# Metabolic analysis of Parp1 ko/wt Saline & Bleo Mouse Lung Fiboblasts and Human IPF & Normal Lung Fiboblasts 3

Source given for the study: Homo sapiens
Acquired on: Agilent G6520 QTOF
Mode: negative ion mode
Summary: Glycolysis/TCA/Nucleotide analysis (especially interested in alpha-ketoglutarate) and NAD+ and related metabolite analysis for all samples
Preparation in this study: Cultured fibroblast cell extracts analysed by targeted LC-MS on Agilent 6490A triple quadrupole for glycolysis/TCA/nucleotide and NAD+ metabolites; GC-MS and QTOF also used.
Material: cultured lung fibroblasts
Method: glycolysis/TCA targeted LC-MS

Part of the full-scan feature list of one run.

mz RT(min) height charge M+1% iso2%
409.050 14.87 1.5e3 - - -
984.003 14.89 1.3e3 - - -
181.008 14.89 1.2e3 - - -
118.968 14.89 9.7e2 - - -
278.046 14.91 1.2e3 - - -
182.056 14.92 2.7e3 - - -
220.031 14.92 2.6e3 - - -
178.974 14.92 1.1e3 - - -
78.959 14.94 2.7e3 - - -
94.924 14.94 1.1e3 - - -
122.984 14.96 2.6e3 - - -
96.969 14.96 2.6e3 - - -
966.510 14.96 1.5e3 - - -
401.101 14.96 8.6e2 - - -
154.937 14.97 1.6e3 - - -
167.033 14.97 9.5e2 - - -
116.970 14.99 2.7e3 - - -
176.983 14.99 2.4e3 - - -
960.001 14.99 1.5e3 - - -
243.082 15.01 2.2e3 - - -
244.061 15.01 1.6e3 - - -
281.247 15.02 1.6e3 - - -
911.456 15.06 3.4e3 2 87 -
241.214 15.06 1.2e3 - - -
124.002 15.06 9.5e2 - - -
176.043 15.06 8.3e2 - - -
180.940 15.07 1.1e3 - - -
755.978 15.07 8.1e2 - - -
940.942 15.07 8.0e2 2 92 -
134.895 15.11 1.2e3 - - -
188.937 15.11 9.9e2 - - -
959.987 15.12 1.4e3 - - -
130.087 15.12 1.1e3 - - -
142.021 15.12 1.0e3 - - -
171.133 15.12 8.1e2 - - -
124.006 15.14 1.3e3 - - -
241.216 15.17 1.4e3 - - -
208.985 15.17 1.3e3 - - -
281.247 15.21 1.7e3 - - -
129.023 15.21 7.8e2 - - -
